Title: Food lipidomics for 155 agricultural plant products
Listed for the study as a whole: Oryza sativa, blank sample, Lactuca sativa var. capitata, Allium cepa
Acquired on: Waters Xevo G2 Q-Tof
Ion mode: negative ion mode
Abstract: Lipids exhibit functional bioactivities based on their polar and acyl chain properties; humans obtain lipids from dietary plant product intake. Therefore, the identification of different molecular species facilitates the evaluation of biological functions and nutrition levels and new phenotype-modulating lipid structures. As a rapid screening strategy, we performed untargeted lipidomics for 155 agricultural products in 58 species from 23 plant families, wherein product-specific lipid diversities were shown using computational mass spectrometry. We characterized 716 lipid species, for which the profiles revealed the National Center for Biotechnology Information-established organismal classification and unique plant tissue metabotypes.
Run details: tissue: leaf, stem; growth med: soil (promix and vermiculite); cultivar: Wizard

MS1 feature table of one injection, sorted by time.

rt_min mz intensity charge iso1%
1.53 180.923 4.5e2 - -
1.53 325.186 6.1e2 - -
1.53 485.279 1.6e2 - -
1.53 203.939 1.6e2 - -
1.54 299.001 3.0e2 - -
1.55 695.472 2.2e2 - -
1.55 137.007 1.6e2 - -
1.55 550.292 6.2e2 - -
1.55 723.366 1.9e2 - -
1.55 324.703 2.8e2 - -
1.55 134.868 2.1e2 - -
1.56 182.923 3.6e2 - -
1.56 219.846 3.5e2 - -
1.56 107.029 1.6e2 - -
1.57 552.278 2.7e2 - -
1.57 162.839 6.7e2 - -
1.57 210.950 5.0e2 - -
1.57 109.046 4.8e2 - -
1.57 252.995 2.5e2 - -
1.58 551.290 5.3e2 - -
1.58 277.217 4.0e2 - -
1.58 667.061 3.0e2 - -
1.59 551.281 6.5e2 - -
1.59 141.869 4.2e2 - -
1.59 144.883 2.8e2 - -
1.59 168.889 2.4e2 - -
1.59 228.974 1.7e2 - -
1.59 134.863 3.6e2 - -
1.59 611.273 2.8e2 - -
1.59 136.865 1.9e2 - -
1.59 197.801 1.8e2 - -
1.59 132.865 1.7e2 - -
1.60 550.286 5.7e2 - -
1.60 322.724 2.6e2 - -
1.61 199.809 2.7e2 - -
1.61 162.844 6.8e2 - -
1.61 210.946 3.6e2 - -
1.61 260.934 2.2e2 - -
1.61 613.223 1.8e2 - -
1.61 695.462 1.7e2 - -
1.62 144.879 2.3e2 - -
1.62 671.462 1.8e2 - -
1.63 219.847 5.6e2 - -
1.63 168.893 3.2e2 - -
1.63 137.010 3.0e2 - -
1.63 551.285 2.1e2 - -
1.63 277.222 4.0e2 - -
1.63 206.967 3.2e2 - -
1.64 476.276 5.6e2 - -
1.64 666.055 3.0e2 - -
1.64 189.859 4.6e2 - -
1.65 180.839 6.6e2 - -
1.65 322.715 3.3e2 - -
1.65 320.720 2.6e2 - -
1.66 132.868 2.1e2 - -
1.66 144.882 1.8e2 - -
1.67 206.969 2.9e2 - -
1.67 195.811 3.3e2 - -
1.67 189.861 3.0e2 - -
1.67 162.840 6.0e2 - -
1.68 214.874 3.0e2 - -
1.68 160.950 3.1e2 - -
1.69 322.719 2.5e2 - -
1.69 695.480 2.2e2 - -
1.69 197.807 4.5e2 - -
1.69 164.836 3.6e2 - -
1.70 162.842 4.7e2 - -
1.70 187.863 5.5e2 - -
1.70 189.856 3.0e2 - -
1.70 483.273 2.9e2 - -
1.70 124.052 2.6e2 - -
1.70 485.270 2.1e2 - -
1.71 221.845 3.2e2 - -
1.71 180.927 3.5e2 - -
1.72 109.042 6.1e2 - -
1.72 219.846 3.5e2 - -
1.72 199.805 2.9e2 - -
1.72 671.462 1.6e2 - -
1.72 322.714 3.4e2 - -
1.72 182.918 3.3e2 - -
1.72 195.810 3.0e2 - -
1.74 695.462 3.7e2 1 40
1.75 160.842 6.4e2 - -
1.75 424.076 5.1e2 - -
1.75 132.871 3.0e2 - -
1.75 423.079 1.9e2 - -
1.76 565.372 6.3e2 - -
1.76 143.864 4.0e2 - -
1.76 417.120 3.5e2 - -
1.76 870.504 2.3e2 - -
1.76 142.881 1.7e2 - -
1.78 434.025 4.1e2 - -
1.78 995.383 2.4e2 - -
1.79 221.840 3.6e2 - -
1.79 144.883 3.5e2 - -
1.79 189.853 2.9e2 - -
1.79 339.178 2.5e2 - -
1.81 597.317 4.7e2 - -
1.82 622.338 4.2e2 - -
1.82 141.869 3.8e2 - -
1.83 136.864 1.7e2 - -
1.84 653.369 2.5e2 - -
1.85 162.837 6.8e2 - -
1.85 106.041 2.9e2 - -
1.85 132.867 2.9e2 - -
1.85 189.859 2.4e2 - -
1.85 197.810 3.5e2 - -
1.85 320.718 2.8e2 - -
1.86 174.956 1.6e2 - -
1.87 180.920 1.5e2 - -
1.87 322.717 2.7e2 - -
1.88 561.330 4.5e2 - -
1.88 869.471 3.0e2 - -
1.88 137.012 2.2e2 - -
1.89 615.235 1.7e2 - -
1.89 551.302 1.6e2 - -
1.89 669.459 1.6e2 - -
1.89 767.430 2.4e2 - -
1.89 180.841 6.1e2 - -
1.89 671.470 3.7e2 - -
1.89 142.882 3.1e2 - -
1.90 613.224 2.7e2 - -
1.90 130.041 1.6e2 - -
1.90 541.343 4.4e2 - -
1.91 168.890 1.8e2 - -
1.91 197.810 3.7e2 - -
1.91 134.867 2.7e2 - -
1.91 137.012 1.7e2 - -
1.92 174.959 2.6e2 - -
1.92 540.331 4.1e2 - -
1.92 210.954 2.1e2 - -
1.92 132.869 1.6e2 - -
1.92 180.838 6.6e2 - -
1.92 219.846 4.8e2 - -
1.92 195.813 3.0e2 - -
1.93 695.459 3.1e2 - -
1.93 693.456 2.7e2 - -
1.93 669.447 2.2e2 - -
1.93 671.462 3.1e2 - -
1.94 180.927 1.9e2 - -
1.94 195.808 1.7e2 - -
1.94 189.857 3.2e2 - -
1.94 102.947 2.1e2 - -
1.94 182.923 2.3e2 - -
1.95 322.714 2.7e2 - -
1.97 106.039 1.9e2 - -
1.98 123.059 1.6e2 - -
1.98 210.950 3.5e2 - -
1.98 141.872 3.2e2 - -
1.99 189.857 3.3e2 - -
1.99 187.861 5.9e2 - -
2.00 199.807 2.2e2 - -
2.01 164.834 3.2e2 - -
2.01 219.848 5.9e2 - -
2.01 695.468 4.6e2 - -
2.01 197.806 4.4e2 - -
2.01 143.866 2.5e2 - -
2.02 411.082 1.8e2 - -
2.02 141.865 3.2e2 - -
2.02 448.050 4.1e2 - -
2.02 103.040 4.1e2 - -
2.03 431.137 2.2e2 - -
2.04 221.841 2.2e2 - -
2.04 107.025 2.2e2 - -
2.05 195.809 4.6e2 - -
2.06 187.860 4.5e2 - -
2.06 658.423 3.8e2 - -
2.06 132.868 2.1e2 - -
2.07 713.411 2.9e2 - -
2.07 219.844 4.8e2 - -
2.07 182.921 4.7e2 - -
2.08 255.829 3.9e2 - -
2.08 915.508 3.6e2 - -
2.08 221.844 3.0e2 - -
2.08 695.461 3.0e2 - -
2.08 180.839 6.5e2 - -
2.08 141.866 5.1e2 - -
2.08 134.864 3.2e2 - -
2.08 869.495 2.3e2 - -
2.08 106.042 1.8e2 - -
2.09 123.056 3.2e2 - -
2.09 695.473 2.9e2 - -
2.10 219.849 3.8e2 - -
2.10 199.802 3.0e2 - -
2.10 320.718 1.8e2 - -
2.10 821.503 1.6e2 - -
2.11 868.523 1.9e2 - -
2.11 324.719 1.9e2 - -
2.12 141.869 3.8e2 - -
2.12 769.453 3.7e2 - -
2.12 146.938 1.6e2 - -
2.12 195.814 6.3e2 - -
2.12 210.951 2.9e2 - -
2.12 109.038 5.4e2 - -
2.12 137.009 2.1e2 - -
2.12 693.472 2.0e2 - -
2.13 199.806 4.8e2 - -
2.13 144.881 2.8e2 - -
2.13 322.719 2.7e2 - -
2.13 674.402 2.0e2 1 61
2.13 143.866 2.9e2 - -
2.14 656.131 1.8e2 - -
2.14 180.843 5.1e2 - -
2.14 160.848 2.3e2 - -
2.15 600.344 6.1e2 1 31
2.15 656.393 4.1e2 - -
2.15 693.444 2.5e2 - -
2.15 673.250 1.9e2 - -
2.16 869.469 2.9e2 - -
2.16 1058.679 2.4e2 - -
2.16 219.839 2.3e2 - -
2.17 219.851 2.6e2 - -
2.17 551.357 2.4e2 - -
2.18 162.840 4.1e2 - -
2.18 672.478 2.0e2 - -
2.19 662.340 5.0e2 - -
2.19 671.463 3.4e2 - -
2.20 143.862 1.6e2 - -
2.20 627.373 4.2e2 - -
2.20 134.866 3.0e2 - -
2.20 106.041 2.5e2 - -
2.21 109.042 6.3e2 - -
2.21 141.868 2.5e2 - -
2.21 187.861 4.8e2 - -
2.21 884.505 3.2e2 - -
2.21 164.839 1.9e2 - -
2.22 322.716 3.1e2 - -
2.22 180.840 6.4e2 - -
2.22 693.450 3.7e2 - -
2.22 174.958 2.5e2 - -
2.23 195.808 5.0e2 - -
2.23 695.463 3.8e2 - -
2.23 219.845 3.4e2 - -
2.24 749.474 4.1e2 - -
2.24 142.881 2.3e2 - -
2.24 865.510 1.9e2 - -
2.24 691.443 1.7e2 - -
2.26 271.229 3.8e2 - -
2.26 143.864 2.9e2 - -
2.26 123.058 2.2e2 - -
2.26 612.385 2.0e2 - -
2.26 671.477 3.3e2 - -
2.27 661.428 6.5e2 - -
2.27 741.434 5.2e2 - -
2.27 749.502 3.3e2 - -
2.28 162.840 5.7e2 - -
2.28 748.473 4.4e2 - -
2.28 189.857 3.7e2 - -
2.28 199.805 3.1e2 - -
2.28 758.398 2.2e2 - -
2.28 109.038 4.4e2 - -
2.28 480.135 2.5e2 - -
2.28 478.135 2.1e2 - -
2.29 493.291 3.2e2 - -
2.29 493.303 3.4e2 - -
2.29 168.887 2.4e2 - -
2.29 696.472 2.2e2 - -
2.30 300.223 3.9e2 - -
2.30 221.844 2.8e2 - -
2.30 813.515 1.9e2 - -
2.30 662.439 1.8e2 - -
2.30 460.064 1.7e2 - -
2.30 227.204 1.6e2 - -
2.30 189.862 3.6e2 - -
2.30 174.955 3.4e2 - -
2.31 300.231 6.0e2 - -
2.31 693.448 2.7e2 - -
2.31 745.421 3.8e2 - -
2.31 144.883 2.9e2 - -
2.32 695.467 4.0e2 - -
2.32 741.450 2.6e2 - -
2.32 112.984 2.0e2 - -
2.32 755.449 4.2e2 - -
2.32 812.508 3.5e2 - -
2.32 142.883 2.0e2 - -
2.33 870.397 1.8e2 - -
2.33 189.857 3.0e2 - -
2.33 144.878 2.5e2 - -
2.33 180.923 2.1e2 - -
2.33 805.396 1.6e2 - -
2.33 707.440 3.4e2 - -
2.34 141.867 3.5e2 - -
2.35 741.447 2.8e2 - -
2.36 221.845 4.8e2 - -
2.36 629.387 3.4e2 - -
2.36 143.861 1.6e2 - -
2.37 141.869 5.1e2 - -
2.37 164.838 2.7e2 - -
2.37 121.029 2.0e2 - -
2.37 136.055 1.8e2 - -
2.38 194.081 1.8e2 - -
2.38 134.864 1.7e2 - -
2.38 164.835 2.6e2 - -
2.39 766.456 2.2e2 - -
2.39 608.408 1.6e2 - -
2.39 142.881 1.6e2 - -
2.40 695.480 4.4e2 - -
2.40 199.805 4.1e2 - -
2.40 696.464 2.5e2 - -
2.41 671.467 3.8e2 - -
2.41 707.442 3.0e2 - -
2.41 870.460 2.0e2 - -
2.41 755.414 1.7e2 - -
2.41 871.509 4.2e2 - -
2.41 799.483 3.0e2 - -
2.42 853.478 3.6e2 - -
2.42 854.482 3.2e2 - -
2.43 659.414 5.7e2 - -
2.43 648.426 2.2e2 - -
2.43 784.476 2.1e2 - -
2.43 141.865 5.3e2 - -
2.43 136.052 2.2e2 - -
2.43 663.403 4.1e2 - -
2.43 320.716 2.6e2 - -
2.44 647.431 4.2e2 - -
2.44 168.886 1.6e2 - -
2.45 658.407 4.1e2 - -
2.45 696.471 2.2e2 - -
2.45 132.868 1.7e2 - -
2.45 756.375 1.7e2 - -
2.45 853.488 3.0e2 - -
2.45 144.881 1.6e2 - -
2.46 789.464 3.8e2 - -
2.46 134.864 2.0e2 - -
2.46 725.471 2.2e2 - -
2.47 162.838 4.0e2 - -
2.47 180.922 2.3e2 - -
2.47 123.059 3.0e2 - -
2.48 788.516 2.0e2 - -
2.48 1147.669 2.0e2 - -
2.48 164.835 1.9e2 - -
2.48 760.245 1.8e2 - -
2.48 691.430 2.0e2 - -
2.48 847.487 2.0e2 - -
2.48 671.473 4.7e2 1 29
2.48 693.446 4.2e2 - -
2.48 610.376 3.5e2 - -
2.48 782.464 3.3e2 - -
2.48 718.457 1.7e2 - -
2.48 893.517 1.6e2 - -
2.49 141.868 2.7e2 - -
2.49 663.429 2.7e2 - -
2.49 257.818 2.4e2 - -
2.50 180.840 6.5e2 - -
2.50 109.041 5.7e2 - -
2.50 144.883 2.2e2 - -
2.50 134.038 2.0e2 - -
2.50 130.039 1.8e2 - -
2.50 143.865 1.6e2 - -
2.50 162.841 4.5e2 - -
2.51 722.468 3.3e2 - -
2.51 197.811 6.3e2 - -
2.51 637.397 3.4e2 - -
2.51 221.845 3.3e2 - -
2.51 764.243 1.7e2 - -
2.52 805.503 3.6e2 - -
2.52 694.465 2.2e2 - -
2.52 606.392 1.9e2 - -
2.52 605.379 5.4e2 - -
2.52 843.489 2.2e2 - -
2.53 195.810 6.0e2 - -
2.53 669.451 3.0e2 - -
2.53 322.718 2.5e2 - -
2.53 694.448 2.0e2 - -
2.53 665.427 1.8e2 - -
2.53 313.239 5.5e2 - -
2.53 760.248 2.9e2 - -
2.53 313.235 6.2e2 - -
2.53 671.462 5.0e2 1 37
2.53 841.483 3.6e2 1 50
2.54 851.516 4.6e2 - -
2.54 662.408 2.3e2 - -
2.54 320.713 2.1e2 - -
2.54 768.459 3.7e2 - -
2.54 647.429 2.2e2 - -
2.55 693.449 4.0e2 - -
2.55 199.803 2.6e2 - -
2.55 132.866 2.0e2 - -
2.55 664.423 5.3e2 - -
2.55 722.461 2.9e2 - -
2.55 696.475 2.3e2 - -
2.56 160.843 6.8e2 - -
2.56 691.431 2.8e2 - -
2.56 855.483 1.8e2 - -
2.56 187.866 2.7e2 - -
2.57 750.461 6.4e2 - -
2.57 663.422 2.4e2 - -
2.58 852.518 1.8e2 - -
2.58 320.718 1.9e2 - -
2.58 796.475 6.2e2 - -
2.58 853.477 5.3e2 1 81
2.58 646.428 2.4e2 - -
2.59 873.529 4.5e2 - -
2.59 195.812 5.5e2 - -
2.59 201.804 1.6e2 - -
2.60 160.840 6.5e2 - -
2.60 695.466 4.6e2 - -
2.60 868.510 3.2e2 - -
2.60 851.523 3.2e2 - -
2.60 857.475 1.8e2 - -
